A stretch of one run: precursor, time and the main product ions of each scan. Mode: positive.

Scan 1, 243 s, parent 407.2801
   peak_mz  Intensity
  133.0631         53
  169.0859         62
  201.1626         49
  211.1492         63
  213.1237         93
  213.1631         46
  243.1757         57
  255.2143         44
  336.8997         50
  371.2565        100
  388.2824         64
  389.2724         64
  405.2696         51
  407.2856         83

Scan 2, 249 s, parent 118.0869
   peak_mz  Intensity
  117.0277          8
  117.0523          8
  117.0704         40
  117.9935          6
  118.0858        100

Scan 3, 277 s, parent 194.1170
   peak_mz  Intensity
   94.0738          7
  121.0632          6
  129.0744          8
  132.9595          5
  133.0839          5
  135.0428         26
  153.0276          8
  157.0077         11
  169.9794          6
  181.0894          4
  189.0387          9
  194.1159        100

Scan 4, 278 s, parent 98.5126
   peak_mz  Intensity
   87.0043        100
   96.0040         28
   97.0097         26

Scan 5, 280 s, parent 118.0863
   peak_mz  Intensity
  116.9873         13
  117.0223          6
  117.0667         12
  118.0860        100

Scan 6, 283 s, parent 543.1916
   peak_mz  Intensity
  127.0552         19
  425.1905         23
  427.2148         58
  428.2146         21
  445.2292         73
  446.2177         25
  463.1209         20
  463.2374         30
  498.4876         32
  507.4937         64
  510.0056         32
  525.1873         27
  541.1539         42
  543.1904        100

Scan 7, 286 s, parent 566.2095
   peak_mz  Intensity
  371.2534         12
  391.1901         18
  409.2019         17
  427.2130         54
  443.1839          9
  445.2267         36
  469.2841          7
  495.3295          9
  507.1737          9
  525.1833         44
  536.4960          8
  543.1898        100
  544.1938         16
  545.2009          9

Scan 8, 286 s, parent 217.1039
   peak_mz  Intensity
   80.9502          9
   85.0668         15
  107.0895         10
  121.0041          8
  124.0569         10
  142.9505          9
  157.0155          9
  168.0807         12
  169.9534          9
  173.9844         17
  193.0037         17
  193.9673          9
  198.0508         10
  217.1051        100

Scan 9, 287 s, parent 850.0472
   peak_mz  Intensity
  228.9381          9
  331.1580          9
  506.9682          9
  545.2150         10
  563.9625         14
  675.9736          9
  679.9882         10
  691.7545         11
  808.0005        100
  808.9983         21
  824.5850          9
  846.0737         10
  846.4097          9
  850.0399         59

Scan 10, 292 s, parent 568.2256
   peak_mz  Intensity
  393.2098         23
  394.2117          8
  411.2213         44
  412.2247         10
  429.2318         25
  430.2350          7
  447.2414         22
  509.1879         10
  527.1983         58
  528.2003         18
  529.2020          5
  545.2092        100
  546.2123         17
  547.2081          7

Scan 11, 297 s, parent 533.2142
   peak_mz  Intensity
  142.9373         42
  156.0757         23
  239.1789         14
  362.2350         18
  411.2270         14
  417.2406         15
  429.2274         15
  465.2603         15
  483.2713         29
  511.2675         29
  512.2576         26
  512.3489         25
  530.3615        100
  531.3654         34

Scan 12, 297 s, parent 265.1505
   peak_mz  Intensity
  141.0579         46
  173.0714         46
  175.0875         43
  178.0792         43
  185.1316         49
  197.1048         74
  214.1112         49
  216.0682         47
  224.1303        100
  227.0917         46
  236.1369         60
  244.1855         53
  251.0973         86
  254.1429         70

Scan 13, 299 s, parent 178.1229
   peak_mz  Intensity
  109.0645          8
  119.0493         18
  130.9844          9
  133.0661         10
  156.9816         10
  167.0257         11
  178.1206        100

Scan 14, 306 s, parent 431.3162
   peak_mz  Intensity
  123.1190         23
  145.0750         13
  145.1014         19
  313.0927         14
  327.2008         14
  353.2293         18
  355.2595         16
  372.6937         14
  389.2654         14
  392.4799         13
  413.3037        100
  414.2967         17
  429.2620         32
  431.3201         51

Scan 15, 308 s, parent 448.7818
   peak_mz  Intensity
  133.1036         23
  145.1022         28
  159.1249         24
  213.1611         22
  337.2626         22
  355.2625         58
  373.2731         32
  411.2211         41
  419.2577         24
  429.2353         73
  437.2748         78
  437.7779         59
  438.2640         23
  447.2414        100

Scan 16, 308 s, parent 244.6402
   peak_mz  Intensity
  128.0558          9
  145.1013         25
  159.1140          9
  173.0865         11
  174.0858          9
  187.1027         11
  190.0966         10
  206.1125          9
  215.1193         26
  224.1256         96
  224.9028          9
  233.1290        100
  239.0939         14
  242.1355         86

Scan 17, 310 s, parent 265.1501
   peak_mz  Intensity
  137.0262         15
  182.8199         14
  214.1070         18
  222.1132         14
  223.1159         55
  224.1240         21
  232.1251         21
  241.1267        100
  242.1354         45
  245.1341         18
  250.1297         40
  252.1441         14
  254.1409         13
  261.8999         13

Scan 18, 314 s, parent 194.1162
   peak_mz  Intensity
   91.0537          4
  131.0005         13
  135.0393          6
  149.0115          3
  151.0948          4
  194.1158        100

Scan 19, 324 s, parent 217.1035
   peak_mz  Intensity
  133.9275          7
  145.0904          9
  146.9983          8
  164.9281          7
  176.0235          8
  189.0893         12
  193.0677         10
  193.9452          8
  194.9898         12
  195.0227         14
  200.1708          8
  209.0531          8
  210.9875          7
  217.1035        100

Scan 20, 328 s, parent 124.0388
   peak_mz  Intensity
   83.0570          4
  124.0390        100

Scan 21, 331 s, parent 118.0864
   peak_mz  Intensity
  117.0672          5
  118.0639          7
  118.0854        100

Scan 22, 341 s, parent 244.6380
   peak_mz  Intensity
  142.0515          8
  161.0730          6
  183.0831         17
  185.0464          8
  206.1140         17
  215.1194         25
  221.0661          6
  224.1250         47
  230.0869          9
  230.1281          7
  233.1304         77
  235.2299          9
  242.1346        100
  243.1255         15

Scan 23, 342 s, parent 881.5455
   peak_mz  Intensity
  199.1492         12
  245.1539          9
  323.1917         13
  355.2640        100
  356.2661         22
  357.2740         12
  373.2734         63
  374.2758         20
  391.2862         24
  405.1661         15
  406.1718         20
  407.2574          9
  783.5798         16
  784.5805         11

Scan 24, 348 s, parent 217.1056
   peak_mz  Intensity
  131.9980         11
  175.1247         15
  177.0070         10
  194.9846          6
  200.0391          8
  205.1467         12
  217.1077        100

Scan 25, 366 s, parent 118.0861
   peak_mz  Intensity
   98.0417         12
  118.0869        100

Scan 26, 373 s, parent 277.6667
   peak_mz  Intensity
  107.0815         36
  119.0902         36
  123.1231         33
  156.0607         34
  161.1315         36
  177.0652         44
  196.9405         35
  197.0956         46
  205.0910         43
  216.1288         89
  217.1099         39
  225.1323         85
  237.1398        100
  256.0090         39

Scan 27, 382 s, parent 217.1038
   peak_mz  Intensity
   83.0511         12
  131.0846         11
  135.9298         11
  137.1119         10
  155.9718          9
  156.8864          7
  174.9881          9
  176.0236         10
  185.1022         15
  192.9768         13
  193.0240         11
  194.9512          9
  199.1211         13
  217.1046        100

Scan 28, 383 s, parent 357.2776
   peak_mz  Intensity
   95.0867         13
  107.0859         13
  128.0734         12
  151.1464         14
  162.0812         12
  192.9421         14
  240.1665         16
  327.1292         13
  332.9236         14
  339.2574         13
  348.9684         14
  355.2501         37
  355.3674         17
  357.2756        100

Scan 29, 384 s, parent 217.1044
   peak_mz  Intensity
   84.9600         10
  110.1032          7
  129.0723          4
  148.1184          5
  150.9663          7
  156.9991          9
  162.1714          9
  174.9504          7
  177.0058          8
  190.0679         10
  192.9746         12
  205.0354          9
  212.9832         12
  217.1083        100

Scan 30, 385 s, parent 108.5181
   peak_mz  Intensity
   76.9592         53
   76.9799         29
   77.1096         58
   86.0043         84
   87.0069        100
   87.9778         40
   94.0219         42
   96.0056         71
   97.9554         73
  105.0284         76

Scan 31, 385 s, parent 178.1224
   peak_mz  Intensity
   81.9641          9
   84.9962          7
  116.9684          9
  119.0464         30
  147.9450         11
  148.0916         10
  150.0127         14
  159.0797         10
  164.0661          8
  178.1194        100

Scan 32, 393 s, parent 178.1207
   peak_mz  Intensity
   91.0454          7
   97.9931          5
  119.0505         14
  137.9229          5
  140.9986          9
  144.9205          5
  155.9255          3
  156.9820          7
  175.0938          6
  178.1226        100

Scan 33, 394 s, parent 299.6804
   peak_mz  Intensity
   93.0721         36
  152.0140         33
  166.0611         44
  197.1121         33
  201.1481         35
  209.7983         40
  226.2298         41
  238.0905         36
  247.1443        100
  247.3064         39
  254.2806         42
  270.2791         44
  284.2955         39
  294.7809         34

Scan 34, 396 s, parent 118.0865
   peak_mz  Intensity
   84.0697          6
  118.0860        100

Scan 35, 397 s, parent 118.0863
   peak_mz  Intensity
  107.0181         10
  118.0868        100

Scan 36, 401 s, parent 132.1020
   peak_mz  Intensity
   86.0992         62
   87.9790          4
   88.9769          5
   90.9068          7
  111.0221         14
  113.9655          9
  132.1038        100

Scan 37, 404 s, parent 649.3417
   peak_mz  Intensity
  127.0381          7
  133.1027          7
  159.0260          8
  162.1338          6
  297.1425          6
  302.1264          8
  357.2751         16
  493.2339          6
  515.1952          7
  552.0256          7
  592.8627          6
  631.9827          7
  647.4507          7
  649.3387        100

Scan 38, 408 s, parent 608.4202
   peak_mz  Intensity
  357.2788        100
  358.2824         19
  395.2244         13
  411.2568          9
  413.2363         30
  429.2277         14
  430.2297          9
  431.2436         32
  432.2480         19
  447.2443         26
  449.2617         45
  450.2663          8
  467.2615          9
  608.4189         65

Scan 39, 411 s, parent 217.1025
   peak_mz  Intensity
   84.9623          9
   97.9904         11
  159.0761         10
  160.0868          8
  160.9884          7
  166.0516          5
  166.8782         12
  173.9153          6
  174.9551          8
  176.9756         11
  185.0172         11
  188.9497          9
  193.9953          5
  217.1035        100

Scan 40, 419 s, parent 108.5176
   peak_mz  Intensity
   78.0011         32
   82.0158         31
   86.0082         40
   96.0111        100
  105.0312         86

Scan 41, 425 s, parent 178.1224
   peak_mz  Intensity
   92.0585         10
  110.9738          8
  119.0466         21
  155.9753         12
  163.0315          9
  167.0089         10
  172.9767          8
  178.1197        100

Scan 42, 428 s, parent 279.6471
   peak_mz  Intensity
  104.1077         32
  118.9207         36
  136.9310         78
  149.0281         30
  162.9423         41
  179.1057         22
  184.0693         90
  191.0208         24
  198.9698         43
  216.9846         33
  240.0975        100
  241.0989         28
  246.1456         25
  252.2710         22

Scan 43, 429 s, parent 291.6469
   peak_mz  Intensity
  104.1072         27
  118.9213         21
  125.0007         32
  155.9776         13
  162.9514         31
  166.0620         25
  184.0741         58
  185.0771         21
  198.9666         21
  213.9503         14
  240.0990        100
  241.1070         27
  256.8105         13
  275.9281         13

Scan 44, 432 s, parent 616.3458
   peak_mz  Intensity
  195.0032         10
  226.9396         11
  243.0244         23
  262.1434         10
  263.2434         13
  267.9550         12
  286.0666        100
  307.1009          9
  313.2824         14
  412.4193         10
  477.3159         10
  483.9453         15
  599.3484         10
  616.3513         63

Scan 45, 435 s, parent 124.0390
   peak_mz  Intensity
   99.9504          6
  106.0063          8
  113.9581         14
  124.0411        100

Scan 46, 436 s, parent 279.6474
   peak_mz  Intensity
  104.1082         65
  112.9907         74
  119.9278         43
  136.9298         43
  162.9488         52
  184.0736        100
  186.0613         39
  198.9671         73
  208.0057         71
  228.9808         42
  233.9460         48
  240.0964         45
  243.1241         65
  255.1226         42

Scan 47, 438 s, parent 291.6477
   peak_mz  Intensity
   83.0204         40
   86.0992         50
  104.1082        100
  117.0284         39
  118.9196         69
  139.0335         38
  162.9448         84
  180.9563         51
  182.0537         45
  184.0713         75
  198.9681         85
  258.0397         41
  268.9821         40
  271.9325         44

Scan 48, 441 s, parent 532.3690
   peak_mz  Intensity
   95.0852          6
  201.0695         15
  213.1251          5
  243.0943          4
  260.1169          5
  275.0726          3
  294.8266          3
  321.9400          3
  347.4218          4
  383.8767          3
  431.0585          4
  445.1954          4
  529.3344          4
  532.3688        100

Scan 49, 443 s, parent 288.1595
   peak_mz  Intensity
  118.9192         56
  125.0018         51
  130.9979         43
  179.0823         46
  184.0756        100
  202.0747         47
  210.9677         54
  240.0664         47
  240.0952         53
  256.0066         46
  265.1307         56
  277.1523         60
  278.1658         43
  286.1586         46

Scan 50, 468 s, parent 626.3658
   peak_mz  Intensity
  184.0682         12
  206.9964         13
  243.0263         12
  286.0683         81
  292.3027         41
  309.0376          7
  359.0832          9
  365.8812         10
  504.3615          8
  534.3218         26
  551.0749          7
  614.2529          7
  624.0723          9
  626.3634        100

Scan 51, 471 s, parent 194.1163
   peak_mz  Intensity
   95.0857          8
  110.9602         11
  133.9291         12
  135.0464         36
  137.1402          8
  150.9414          8
  168.9483          8
  172.9839          9
  174.9707          5
  184.0865         14
  184.9855          7
  194.1184        100

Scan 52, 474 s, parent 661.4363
   peak_mz  Intensity
  104.1050          2
  183.1517          3
  229.1546        100
  230.0933          3
  230.1556         15
  268.2157          2
  337.2794          2
  389.1675          2
  389.1860          3
  419.2422          3
  444.3974          3
  549.3784          3
  597.8344          3
  661.4352         27

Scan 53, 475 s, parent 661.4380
   peak_mz  Intensity
  161.0351          9
  181.8663          9
  201.0644          9
  229.1533        100
  230.1554         43
  232.9279         10
  305.8693         10
  357.1978         12
  389.1882         12
  425.2811          9
  518.5266          9
  580.0756         11
  659.7554         10
  661.4329         47

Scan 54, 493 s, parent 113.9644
   peak_mz  Intensity
   90.9459         16
   96.0450         12
  100.9444         22
  101.0122         13
  102.9489          9
  103.9433          5
  111.0156         18
  113.9631        100

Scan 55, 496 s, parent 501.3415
   peak_mz  Intensity
   81.0733         19
   87.0435         13
  121.0997         12
  125.0962         13
  129.0432          9
  178.0781          8
  201.0785         12
  247.2456         16
  265.2487         11
  339.2969         13
  340.2903         11
  425.6514         10
  499.3510          9
  501.3466        100

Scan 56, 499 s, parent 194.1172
   peak_mz  Intensity
  121.1047          8
  130.9585          7
  135.0425         24
  136.0461         15
  136.9617          9
  151.9498          6
  170.9509          7
  174.8974          5
  194.1160        100

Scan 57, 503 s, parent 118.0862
   peak_mz  Intensity
  101.0562          8
  118.0867        100

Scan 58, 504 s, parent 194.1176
   peak_mz  Intensity
  131.9526         11
  134.8375          8
  135.0445         59
  150.9912          7
  152.9730          9
  165.0049         11
  168.9486         14
  172.9719         11
  174.9741         12
  194.1156        100

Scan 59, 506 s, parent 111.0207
   peak_mz  Intensity
   78.0004         26
   78.9981         13
   87.0051         89
   88.0055        100
   96.0100         75
   97.0109         45
   97.9864         13
   98.0913         11
   99.0139         28
   99.9483         11
  100.0121         48
  107.0156         11
  108.0166         13
  109.0144         13

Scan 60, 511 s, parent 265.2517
   peak_mz  Intensity
   81.0710         11
   84.0879         13
   95.0845         13
   98.0533         11
   98.1040          9
  125.0954         13
  127.1438          9
  136.0616         13
  165.1691         14
  202.0257          9
  225.0407         15
  243.0622         11
  247.2429         23
  265.2498        100

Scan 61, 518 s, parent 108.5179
   peak_mz  Intensity
   77.9986         82
   82.9977         85
   86.0084        100
   87.0036         82
  100.0260         79
  104.9927         64
  105.1200         39

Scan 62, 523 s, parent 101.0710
   peak_mz  Intensity
   76.9342         16
   79.0195         32
   88.0224         33
   89.0084         77
   90.9457         19
   94.9456         28
   97.0322         48
   98.0123        100
  101.0742         86

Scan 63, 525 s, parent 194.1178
   peak_mz  Intensity
   83.0589         10
  135.0412          9
  135.0653          9
  149.1059         12
  150.9805         10
  152.1033          8
  152.9387          9
  153.9513         10
  155.9737         11
  164.9811         10
  169.9533         10
  177.0247         10
  178.1080         10
  194.1147        100

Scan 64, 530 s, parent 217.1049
   peak_mz  Intensity
   94.9028         14
  112.9906         12
  132.9539          8
  133.9328         11
  134.9309         22
  143.9589          8
  153.9393          8
  174.9602          9
  174.9833          8
  180.1142          9
  194.9650          7
  194.9818         10
  195.0176          8
  217.1077        100

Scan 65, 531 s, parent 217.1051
   peak_mz  Intensity
  135.9243         16
  159.0084         12
  159.9498         13
  170.9643         13
  172.9721          9
  174.1284          9
  174.9486         22
  174.9720         12
  176.9540          8
  192.9140         10
  192.9701         18
  195.0179          9
  203.9544         13
  217.1035        100

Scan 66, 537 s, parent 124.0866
   peak_mz  Intensity
  104.0319          8
  113.9633         10
  116.9731          9
  118.9650          6
  124.0887        100

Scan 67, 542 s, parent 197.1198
   peak_mz  Intensity
   79.0559          9
   81.0718         16
   93.0698         25
   97.0670         15
   98.9754         20
  100.0885          7
  109.1037         20
  112.9906          8
  131.0016         59
  133.1022         13
  149.0126        100
  167.0246         38
  189.1686          7
  197.1215         54

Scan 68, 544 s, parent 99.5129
   peak_mz  Intensity
   87.0067        100
   88.9913         16
   92.9469          8
   97.0096         37

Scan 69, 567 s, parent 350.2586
   peak_mz  Intensity
   95.0870          9
  112.0283         34
  113.0267          5
  121.0362         10
  131.0041          6
  223.0497         35
  227.2011          6
  231.1380         16
  239.2329          7
  295.1910          6
  313.2007         11
  328.2608          5
  331.2092         15
  350.2565        100

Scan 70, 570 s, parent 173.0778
   peak_mz  Intensity
  108.0431          9
  108.9144          7
  125.9631          9
  126.9705          7
  130.0618          8
  131.9261         11
  132.1025         12
  132.9335         15
  148.9646         11
  153.9583          7
  156.1018          7
  167.9689         17
  170.9742          9
  173.0790        100

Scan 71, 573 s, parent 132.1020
   peak_mz  Intensity
   86.0620          5
   86.0988        100
   97.0103          9
  100.0158          7
  111.0201          5
  112.0186         15
  112.9954          5
  120.0295         13
  124.0470          6
  132.0993         90

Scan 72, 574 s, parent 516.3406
   peak_mz  Intensity
   83.0729          6
  142.0255         11
  176.9899         22
  182.0571          7
  185.0548          6
  210.1583          7
  275.8574          7
  473.3024         32
  474.2970          6
  475.3073         15
  475.3435         11
  475.9348          7
  513.3622         13
  516.3473        100

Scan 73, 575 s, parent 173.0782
   peak_mz  Intensity
  131.9410          9
  131.9978          9
  133.9332         10
  148.9756          6
  149.9586         30
  151.9429         11
  153.9560          6
  157.1241          4
  160.9584          9
  173.0758        100

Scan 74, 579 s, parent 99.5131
   peak_mz  Intensity
   79.0004         49
   87.0055         46
   88.0058        100
   96.0117         22
   97.0118         55
   97.0299         30
   98.0070         14

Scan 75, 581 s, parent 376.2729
   peak_mz  Intensity
   95.0891          4
  112.0287         21
  121.0333          5
  131.0012         11
  135.1155          3
  149.0158          2
  223.0484          8
  244.1536          7
  265.2530          4
  321.2056          5
  339.2219         15
  340.2283          4
  357.2323          5
  376.2735        100

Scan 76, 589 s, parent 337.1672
   peak_mz  Intensity
  135.1140         13
  155.0018         11
  165.0208         15
  169.0144         15
  170.9907         11
  174.9859         11
  189.0043         10
  191.0054         10
  203.0231         16
  225.0404         33
  239.0609         11
  247.2405         12
  335.1396         11
  337.1666        100

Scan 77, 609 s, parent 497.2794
   peak_mz  Intensity
   86.0994         10
  131.0870          7
  184.0736          8
  205.0390          7
  219.1570          7
  299.2337          8
  334.7721          9
  336.2769         12
  339.2384          7
  353.7938          7
  382.2184          8
  475.7332          7
  495.3492          7
  497.2812        100

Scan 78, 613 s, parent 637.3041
   peak_mz  Intensity
  163.0166          6
  175.0158         11
  239.0450         23
  337.0226         45
  338.0314          5
  359.1866          5
  393.0879         26
  394.0977          8
  476.7566          4
  525.1741         12
  526.1876          9
  581.2436         72
  582.2449         20
  637.3047        100

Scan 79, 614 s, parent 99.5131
   peak_mz  Intensity
   79.0000         25
   83.9991         30
   88.0056         77
   89.0089         34
   90.9502         27
   96.0061         23
   97.0118        100

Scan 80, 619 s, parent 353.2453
   peak_mz  Intensity
  109.1015          8
  131.0893          7
  140.0610          8
  143.0025          9
  158.9971          8
  182.9973          8
  207.1373          9
  225.9598          7
  276.8782          8
  288.9183          7
  310.1707          7
  351.2264         25
  351.2870         86
  353.2499        100

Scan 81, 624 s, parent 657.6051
   peak_mz  Intensity
  181.1492          7
  242.1609          7
  263.2295          8
  267.1893          6
  275.0620          7
  311.2957        100
  312.2928         21
  329.3052         15
  351.2854         11
  376.2643          6
  431.2120          8
  490.8016          7
  624.4512          6
  655.4832         15

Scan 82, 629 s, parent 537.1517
   peak_mz  Intensity
  223.0593         73
  225.0426         49
  247.1245         17
  267.0019         33
  281.0544         30
  285.0082         36
  297.0836         20
  299.0642         40
  318.2151         26
  355.0702         53
  371.0987        100
  372.1040         29
  534.3861         29
  535.3978         25

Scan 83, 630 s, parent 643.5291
   peak_mz  Intensity
  109.0998          4
  316.0554          3
  318.2185          3
  339.2147          8
  340.2491          5
  357.2406          4
  358.3091          4
  368.1919          3
  530.4276          4
  640.3043          3
  641.3951          8
  641.4745         18
  641.5320          4
  643.5282        100

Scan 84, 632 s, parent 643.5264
   peak_mz  Intensity
  213.9392          5
  230.0443          5
  233.1094          5
  246.0700          5
  339.2216          9
  339.2866          5
  340.2229          8
  352.7694          4
  361.2812          5
  626.4149          6
  633.7991          6
  640.4481         12
  641.4792         38
  643.5297        100

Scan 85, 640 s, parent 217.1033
   peak_mz  Intensity
  105.8542          6
  133.9285         34
  135.9261         15
  148.9740          8
  149.0801          8
  151.9391          9
  153.0558          7
  174.9580         20
  176.9514         24
  192.9694         17
  193.9991          8
  194.9870         12
  212.9931          7
  217.1040        100

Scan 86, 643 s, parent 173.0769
   peak_mz  Intensity
  120.9629          8
  130.0649          9
  132.9802          8
  140.9367          6
  142.9664          8
  149.9548          6
  150.0110          8
  153.9654         11
  173.0777        100

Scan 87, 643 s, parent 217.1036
   peak_mz  Intensity
  133.9313         16
  143.1138          8
  174.9518         19
  176.9542          7
  194.9666         14
  195.0559         10
  217.1036        100

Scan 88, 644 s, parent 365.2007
   peak_mz  Intensity
  161.0326         16
  165.0229         14
  181.0868         15
  183.0993         19
  185.0051         23
  197.0521         14
  212.0498         17
  239.0370         17
  257.0848         26
  267.0756         14
  290.8885         14
  309.1310         20
  363.1912         19
  365.1968        100

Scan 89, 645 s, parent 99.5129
   peak_mz  Intensity
   88.0054         79
   90.5086         23
   97.0107         76
   99.5130        100

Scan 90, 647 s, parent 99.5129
   peak_mz  Intensity
   74.9380         22
   79.0030         28
   88.0048         32
   97.0093        100

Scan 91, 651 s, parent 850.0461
   peak_mz  Intensity
  128.9534         13
  184.0742         20
  218.9539         14
  295.9395         14
  305.1409         13
  370.9804         12
  381.3052         13
  383.2068         12
  566.4167         13
  783.2770         12
  808.0056        100
  809.0195         29
  847.3845         12
  850.0416         50

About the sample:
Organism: Mus musculus
Instrument: maXis
Preparation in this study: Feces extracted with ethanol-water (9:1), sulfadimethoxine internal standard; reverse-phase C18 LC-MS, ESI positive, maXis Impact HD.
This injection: material: feces; time: 11 months; treatment: high-fat diet; strain: C57Bl/6; antibiotics: none; extract: ethanol-water (9:1); genotype: wild type; health: NASH, obesity, HCC; method: reverse phase C18, ESI positive, maXis Impact HD
Study: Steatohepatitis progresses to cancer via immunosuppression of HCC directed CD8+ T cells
